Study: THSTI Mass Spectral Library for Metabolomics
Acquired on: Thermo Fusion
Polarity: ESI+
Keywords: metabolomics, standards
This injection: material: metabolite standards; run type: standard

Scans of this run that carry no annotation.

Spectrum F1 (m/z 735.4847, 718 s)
"mass","Abund"
"387.2418","10.8"
"369.2318","10.7"
"331.2156","18.2"
"327.2217","7.7"
"314.2112","5.0"
"313.2052","100.0"
"313.1756","3.3"
"295.1946","26.9"
"131.0025","3.2"

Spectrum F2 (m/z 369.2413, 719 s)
"mass","Abund"
"363.7038","12.6"
"347.1697","12.7"
"331.2192","16.2"
"313.2045","100.0"
"295.1982","21.9"
"280.6905","13.7"
"202.1090","13.3"
"141.9014","11.6"
"132.0713","11.4"
"117.8910","12.3"
"84.9357","13.0"
"84.0815","14.6"
"55.0175","10.1"

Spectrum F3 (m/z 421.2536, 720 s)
"mass","Abund"
"353.2658","16.6"
"318.2032","9.2"
"317.2006","3.1"
"301.2135","4.3"
"202.1093","3.8"
"182.9506","23.5"
"151.0015","4.3"
"137.0190","2.6"
"90.9769","100.0"
"84.0813","2.6"

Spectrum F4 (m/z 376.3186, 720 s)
"mass","Abund"
"376.3185","100.0"
"356.0227","13.1"
"326.3694","10.6"
"284.9887","14.2"
"283.2335","13.3"
"250.9637","12.7"
"212.2346","10.5"
"172.9608","10.7"
"69.8900","10.5"
"58.8999","9.7"

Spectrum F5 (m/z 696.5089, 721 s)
"mass","Abund"
"415.2408","6.7"
"397.2285","2.1"
"369.2317","13.8"
"366.2339","2.3"
"366.0983","2.1"
"338.2395","3.0"
"331.2158","20.5"
"329.1788","2.6"
"327.2223","5.6"
"314.2092","3.8"
"313.2051","100.0"
"295.1949","34.5"

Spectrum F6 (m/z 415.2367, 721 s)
"mass","Abund"
"345.2314","4.7"
"336.2212","2.8"
"331.2158","15.9"
"328.2241","2.4"
"327.2209","26.0"
"314.2086","7.3"
"313.2053","100.0"
"296.1981","2.2"
"295.1947","29.6"
"149.0123","4.7"
"131.0017","2.7"

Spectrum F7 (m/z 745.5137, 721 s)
"mass","Abund"
"415.2370","6.2"
"387.2422","6.5"
"369.2313","11.9"
"357.1474","4.6"
"331.2158","16.1"
"327.2206","7.4"
"314.2085","5.6"
"313.2052","100.0"
"295.1946","29.2"

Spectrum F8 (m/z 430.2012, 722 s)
"mass","Abund"
"329.1774","68.5"
"313.2740","23.9"
"311.1671","28.1"
"309.1513","24.0"
"240.0810","30.2"
"226.0653","31.4"
"212.0495","45.2"
"202.0292","21.2"
"198.0340","42.6"
"192.9795","62.7"
"191.9719","51.3"
"188.0131","57.2"
"184.0182","40.1"
"173.9975","57.8"
"170.0027","27.4"
"164.9846","41.3"
"163.9779","23.3"
"161.0295","17.1"
"160.9531","26.5"
"159.9819","58.5"
"155.9869","18.4"
"151.9767","36.5"
"148.9897","28.1"
"146.9750","16.5"
"145.9662","100.0"
"133.9662","26.9"
"127.9922","17.5"
"115.9564","19.4"

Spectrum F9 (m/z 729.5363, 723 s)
"mass","Abund"
"609.4933","7.4"
"399.2593","32.1"
"372.2663","8.9"
"371.2643","72.3"
"333.2484","23.9"
"315.2381","15.5"
"313.2740","7.9"
"162.0305","2.3"
"161.0295","100.0"
"143.0190","2.6"

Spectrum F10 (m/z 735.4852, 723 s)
"mass","Abund"
"387.2448","7.2"
"369.2313","10.6"
"331.2160","16.1"
"327.2246","7.0"
"314.2107","5.1"
"313.2053","100.0"
"295.1944","30.5"

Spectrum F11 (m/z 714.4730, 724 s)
"mass","Abund"
"403.2145","11.5"
"385.2052","4.5"
"358.2197","6.1"
"347.1885","16.3"
"329.1775","100.0"
"327.1843","3.6"
"313.2738","70.7"
"312.1753","5.5"
"311.1670","37.6"
"310.1590","74.6"
"309.1531","6.3"
"308.1431","16.1"
"268.1121","18.7"
"266.1711","6.0"
"257.2494","6.8"
"254.0964","29.3"
"240.0809","34.8"
"226.0651","33.3"
"212.0495","38.0"
"202.0291","15.2"
"198.0338","26.0"
"188.0132","26.1"
"184.0182","21.2"
"173.9974","14.2"
"170.0027","13.0"
"159.9819","15.2"
"123.1176","6.0"
"95.0864","9.9"

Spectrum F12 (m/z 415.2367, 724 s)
"mass","Abund"
"345.2315","4.7"
"336.2210","3.3"
"331.2159","15.9"
"327.2209","25.8"
"314.2086","6.3"
"313.2054","100.0"
"296.1980","2.0"
"295.1947","28.7"
"149.0123","5.1"
"131.0017","2.6"

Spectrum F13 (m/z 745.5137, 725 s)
"mass","Abund"
"415.2369","6.2"
"387.2421","5.6"
"369.2313","13.1"
"357.1476","7.1"
"331.2157","16.8"
"327.2207","5.7"
"314.2084","6.0"
"313.2051","100.0"
"295.1945","30.4"
"131.0007","2.1"

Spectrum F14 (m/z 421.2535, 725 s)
"mass","Abund"
"353.2676","7.7"
"318.2035","8.5"
"301.2119","5.2"
"205.8664","4.3"
"191.1598","4.3"
"182.9505","41.9"
"169.0128","6.0"
"164.9853","5.8"
"151.0020","19.6"
"146.8761","3.7"
"139.0111","3.5"
"123.1179","4.2"
"110.0758","3.7"
"96.8634","3.5"
"90.9769","100.0"
"81.0355","3.3"
"59.9897","4.1"

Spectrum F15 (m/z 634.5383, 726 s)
"mass","Abund"
"439.5165","5.2"
"388.9904","4.9"
"354.2705","7.2"
"353.2662","100.0"
"321.2004","5.3"
"304.2633","27.2"
"283.3132","4.7"
"238.1554","5.2"
"74.9115","4.7"

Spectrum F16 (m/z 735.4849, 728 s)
"mass","Abund"
"689.0000","4.6"
"673.8066","4.8"
"425.2807","4.1"
"387.2441","9.1"
"369.2338","8.7"
"331.2175","8.1"
"320.6570","4.4"
"314.8364","4.4"
"313.2052","100.0"
"295.1977","28.0"
"222.2169","4.2"
"209.8943","3.9"
"193.8221","4.3"
"189.9921","4.1"
"121.1423","4.2"

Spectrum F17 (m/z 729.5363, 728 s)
"mass","Abund"
"399.2632","33.9"
"371.2644","100.0"
"333.2513","30.5"
"315.2406","6.2"
"285.1831","7.8"
"269.0803","5.7"
"247.7419","5.8"
"161.0296","93.8"
"109.1027","5.9"
"56.9301","6.0"

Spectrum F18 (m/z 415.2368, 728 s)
"mass","Abund"
"345.2317","5.3"
"336.2214","3.0"
"331.2158","17.7"
"328.2243","2.0"
"327.2209","24.8"
"314.2087","6.8"
"313.2054","100.0"
"295.1946","27.4"
"149.0122","5.1"
"131.0017","2.3"

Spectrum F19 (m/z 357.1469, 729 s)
"mass","Abund"
"357.1470","100.0"
"318.2234","46.2"
"288.2803","46.3"
"202.1089","62.9"
"190.9055","38.8"
"172.1128","49.3"
"127.9193","46.2"
"84.9152","39.2"
"83.9276","41.7"
"51.0535","43.8"
"51.0412","43.8"

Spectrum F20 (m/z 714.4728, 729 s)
"mass","Abund"
"691.6146","8.2"
"617.1183","7.6"
"442.3532","8.7"
"403.2153","8.1"
"347.1887","13.6"
"329.1772","100.0"
"313.2736","80.6"
"313.1135","7.5"
"311.1690","37.0"
"310.1596","82.9"
"308.1451","8.6"
"268.1131","21.7"
"254.0984","28.8"
"240.0826","29.6"
"226.0668","31.9"
"212.0507","24.3"
"202.0300","12.7"
"198.0350","27.9"
"188.0145","35.0"
"184.0194","13.5"
"173.9986","8.9"
"159.9827","8.3"
"113.8964","9.8"
"90.9655","6.4"
"82.9838","7.7"
"78.8787","7.6"
"71.9118","8.0"
"54.0542","7.1"

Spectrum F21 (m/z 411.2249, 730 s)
"mass","Abund"
"324.0840","6.6"
"296.7800","5.5"
"112.0222","6.1"
"90.9637","5.0"
"80.9486","100.0"
"70.8779","5.9"

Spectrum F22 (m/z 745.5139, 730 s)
"mass","Abund"
"415.2396","7.2"
"387.2441","3.2"
"369.2309","17.7"
"357.1501","12.0"
"331.2155","18.4"
"327.2232","3.6"
"314.2109","8.0"
"313.2051","100.0"
"295.1948","34.9"

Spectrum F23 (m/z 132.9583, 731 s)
"mass","Abund"
"123.0148","10.0"
"119.0191","17.2"
"105.0035","100.0"
"104.9643","2.2"
"101.0093","6.3"
"90.9485","10.0"
"86.9930","97.3"

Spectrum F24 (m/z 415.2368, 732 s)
"mass","Abund"
"387.1518","2.1"
"345.2317","5.2"
"336.2213","2.4"
"331.2158","16.9"
"327.2208","22.7"
"314.2084","6.5"
"313.2052","100.0"
"313.1771","3.0"
"296.1975","2.2"
"295.1946","27.3"
"149.0123","4.4"
"131.0018","2.1"
"119.0858","2.6"

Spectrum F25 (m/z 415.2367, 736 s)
"mass","Abund"
"387.1515","2.9"
"331.2155","17.5"
"327.2215","5.2"
"314.2084","6.5"
"313.2052","100.0"
"295.1947","27.2"
"131.0015","3.1"
"119.0858","7.2"
"112.9910","2.1"

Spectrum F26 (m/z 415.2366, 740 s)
"mass","Abund"
"331.2159","19.1"
"327.2235","7.6"
"314.2112","8.4"
"313.2052","100.0"
"295.1942","30.1"
"119.0857","19.6"

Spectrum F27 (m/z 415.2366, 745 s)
"mass","Abund"
"358.2421","5.5"
"331.2190","23.1"
"327.2244","6.6"
"313.2052","100.0"
"295.1972","37.0"
"158.8681","4.9"
"119.0857","64.0"
"78.0105","4.9"

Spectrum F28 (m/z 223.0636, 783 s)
"mass","Abund"
"209.0128","100.0"
"145.0656","90.0"
"117.0708","86.2"
"114.1080","78.6"
"52.9038","73.5"

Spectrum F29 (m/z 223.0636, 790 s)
"mass","Abund"
"145.0657","100.0"
"94.9894","67.7"
"86.0274","66.8"
"72.9640","61.1"
"56.9170","64.5"
"54.0722","69.6"

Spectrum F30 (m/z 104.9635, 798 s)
"mass","Abund"
"96.9954","27.7"
"95.0498","7.3"
"95.0166","18.3"
"93.0375","11.7"
"91.0582","100.0"
"90.9484","6.8"
"81.0009","16.3"
